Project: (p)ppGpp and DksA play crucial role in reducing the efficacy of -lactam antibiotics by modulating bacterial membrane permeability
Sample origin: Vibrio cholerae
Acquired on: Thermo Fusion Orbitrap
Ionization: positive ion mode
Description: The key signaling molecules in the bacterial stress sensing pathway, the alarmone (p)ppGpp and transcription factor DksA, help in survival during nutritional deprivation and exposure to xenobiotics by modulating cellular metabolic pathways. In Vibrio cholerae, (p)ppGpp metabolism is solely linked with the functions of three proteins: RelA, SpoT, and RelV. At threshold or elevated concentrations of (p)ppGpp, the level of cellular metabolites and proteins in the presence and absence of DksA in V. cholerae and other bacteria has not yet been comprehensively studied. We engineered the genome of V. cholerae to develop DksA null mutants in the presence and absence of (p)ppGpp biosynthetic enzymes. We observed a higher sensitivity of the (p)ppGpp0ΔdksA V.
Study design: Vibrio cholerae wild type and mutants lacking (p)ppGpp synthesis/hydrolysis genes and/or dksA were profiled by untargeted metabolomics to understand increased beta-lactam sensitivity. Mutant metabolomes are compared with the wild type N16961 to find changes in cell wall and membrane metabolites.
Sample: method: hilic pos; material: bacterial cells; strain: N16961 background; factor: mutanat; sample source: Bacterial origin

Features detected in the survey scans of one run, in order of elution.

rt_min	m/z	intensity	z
10.21	408.741	5.7e3	-
10.24	468.679	6.1e3	-
10.27	434.747	6.4e3	-
10.30	234.834	1.8e4	-
10.30	310.764	1.7e4	-
10.30	195.123	1.1e4	-
10.30	372.319	5.5e3	-
10.36	611.185	7.2e3	-
10.36	520.629	6.5e3	-
10.39	510.677	5.9e3	-
10.39	167.107	5.4e3	-
10.42	169.122	5.3e3	-
10.48	386.694	8.6e3	-
10.48	610.633	5.7e3	-
10.51	175.133	1.3e4	-
10.51	101.096	6.9e3	-
10.51	408.626	5.8e3	-
10.56	282.279	7.2e3	-
10.59	315.253	6.1e3	-
10.59	227.201	5.7e3	-
10.59	176.894	5.5e3	-
10.59	143.107	5.3e3	-
10.62	158.173	9.4e3	-
10.62	436.647	6.1e3	-
10.62	200.184	5.3e3	-
10.65	195.123	9.1e3	-
10.65	378.681	6.8e3	-
10.65	312.762	5.9e3	-
10.68	457.272	5.7e3	-
10.68	299.258	5.5e3	-
10.68	398.644	5.4e3	-
10.71	292.798	9.4e3	-
10.71	143.082	5.8e3	-
10.74	157.170	7.9e4	-
10.74	186.160	1.3e4	-
10.74	187.126	7.6e3	-
10.74	221.138	7.6e3	-
10.74	213.207	5.6e3	-
10.80	360.717	7.9e3	-
10.83	179.128	5.3e3	-
10.86	508.679	6.8e3	-
10.86	562.627	5.8e3	-
10.92	195.123	1.0e4	-
10.98	263.249	9.5e3	-
10.98	456.632	5.2e3	-
11.01	458.629	7.5e3	-
11.04	72.081	4.2e4	-
11.04	200.173	5.6e3	-
11.07	250.865	1.1e4	-
11.07	195.123	9.7e3	-
11.07	684.203	7.2e3	-
11.07	251.981	6.4e3	-
11.07	209.154	5.6e3	-
11.10	374.686	7.4e3	-
11.10	328.736	5.9e3	-
11.13	235.190	5.4e3	-
11.16	276.253	8.5e3	-
11.16	408.626	5.6e3	-
11.16	421.322	5.2e3	-
11.19	384.696	1.5e4	-
11.19	195.123	1.0e4	-
11.19	288.782	6.8e3	-
11.19	426.694	6.4e3	-
11.22	268.831	1.1e4	-
11.22	316.837	5.2e3	-
11.28	304.748	7.3e3	-
11.28	610.633	5.8e3	-
11.28	126.055	5.6e3	-
11.31	486.553	5.2e3	-
11.34	352.762	6.9e3	-
11.34	546.653	6.6e3	-
11.34	141.005	5.2e3	-
11.37	388.720	6.1e3	-
11.37	482.655	5.7e3	-
11.37	125.096	5.3e3	-
11.40	195.123	9.0e3	-
11.40	289.141	6.2e3	-
11.40	115.050	5.2e3	-
11.43	276.253	8.6e3	-
11.43	174.113	5.4e3	-
11.43	380.707	5.3e3	-
11.49	263.249	1.0e4	-
11.49	266.839	5.6e3	-
11.51	410.720	7.9e3	-
11.51	484.653	6.7e3	-
11.54	252.805	9.0e3	-
11.54	122.089	7.1e3	-
11.54	392.652	6.0e3	-
11.60	366.731	7.4e3	-
11.60	392.658	5.8e3	-
11.63	544.656	5.8e3	-
11.63	360.978	5.4e3	-
11.72	98.060	5.3e3	-
11.75	358.712	6.5e3	-
11.81	215.125	6.1e3	-
11.84	175.133	1.1e4	-
11.84	118.069	6.0e3	-
11.87	195.123	9.1e3	-
11.87	312.762	5.9e3	-
11.90	144.102	5.5e3	-
11.90	450.721	5.4e3	-
11.93	484.556	5.2e3	-
11.99	178.873	4.1e4	-
11.99	139.148	1.2e4	-
11.99	229.143	5.2e3	-
12.02	584.609	5.8e3	-
12.05	158.013	4.2e4	-
12.08	129.102	6.2e3	-
12.14	176.093	5.7e3	-
12.17	460.626	6.7e3	-
12.17	380.707	6.3e3	-
12.17	115.088	5.3e3	-
12.17	145.134	5.2e3	-
12.19	380.672	6.3e3	-
12.22	570.680	7.4e3	-
12.28	314.788	1.0e4	-
12.28	334.303	7.4e3	-
12.28	362.714	7.2e3	-
12.31	181.028	5.7e4	1
12.31	145.097	5.4e3	-
12.37	263.249	1.0e4	-
12.37	309.227	6.8e3	-
12.37	336.788	5.3e3	-
12.37	320.316	5.2e3	-
12.40	216.868	1.4e4	-
12.40	110.060	5.3e3	-
12.43	282.279	7.1e3	-
12.46	520.630	5.6e3	-
12.46	299.258	5.6e3	-
12.49	94.930	6.2e4	-
12.49	104.079	6.3e3	-
12.49	486.553	6.0e3	-
12.52	537.166	8.3e3	-
12.52	168.123	5.3e3	-
12.55	424.697	7.4e3	-
12.58	264.253	1.6e4	-
12.58	170.118	6.1e3	-
12.58	252.919	5.4e3	-
12.61	203.085	1.3e4	-
12.61	457.272	5.6e3	-
12.64	170.129	5.5e3	-
12.70	212.842	5.2e3	-
12.73	306.264	6.4e3	-
12.73	584.609	5.7e3	-
12.79	306.740	5.9e3	-
12.84	372.319	5.9e3	-
12.93	328.736	5.7e3	-
12.99	610.633	6.1e3	-
13.02	199.192	6.0e3	-
13.02	408.626	5.4e3	-
13.05	232.842	1.2e4	-
13.14	149.023	4.9e4	-
13.14	376.788	6.0e3	-
13.23	355.012	6.0e3	-
13.23	289.141	5.6e3	-
13.29	203.081	2.7e4	-
13.32	195.122	7.4e3	-
13.35	96.928	1.1e4	-
13.35	278.956	9.7e3	-
13.44	122.081	6.4e4	-
13.44	89.060	1.1e4	-
13.44	394.347	6.2e3	-
13.47	276.253	8.7e3	-
13.47	98.071	7.6e3	-
13.50	250.808	1.9e4	-
13.50	195.123	9.3e3	-
13.50	309.247	8.1e3	-
13.50	129.102	5.6e3	-
13.50	488.551	5.4e3	-
13.53	572.677	6.3e3	-
13.53	176.093	5.7e3	-
13.56	203.223	4.7e4	-
13.56	146.165	1.6e4	-
13.56	141.005	7.2e3	-
13.56	202.144	5.2e3	-
13.62	205.086	1.9e4	-
13.62	276.832	1.0e4	-
13.68	246.790	5.9e3	-
13.68	320.316	5.3e3	-
13.79	227.175	5.8e3	-
13.82	144.102	5.3e3	-
13.85	195.123	1.1e4	-
13.85	392.658	6.2e3	-
13.88	196.952	1.6e4	-
13.88	167.048	6.2e3	-
13.88	610.633	5.5e3	-
13.94	429.089	5.2e3	-
13.97	195.123	1.2e4	-
14.00	270.885	6.6e3	-
14.03	252.863	5.5e3	-
14.09	122.081	6.3e4	-
14.24	151.097	1.4e4	-
14.27	195.123	9.9e3	-
14.27	157.086	5.9e3	-
14.27	392.288	5.3e3	-
14.27	434.747	5.2e3	-
14.30	331.045	6.0e3	-
14.30	376.260	5.4e3	-
14.33	127.112	5.2e3	-
14.39	115.088	5.8e3	-
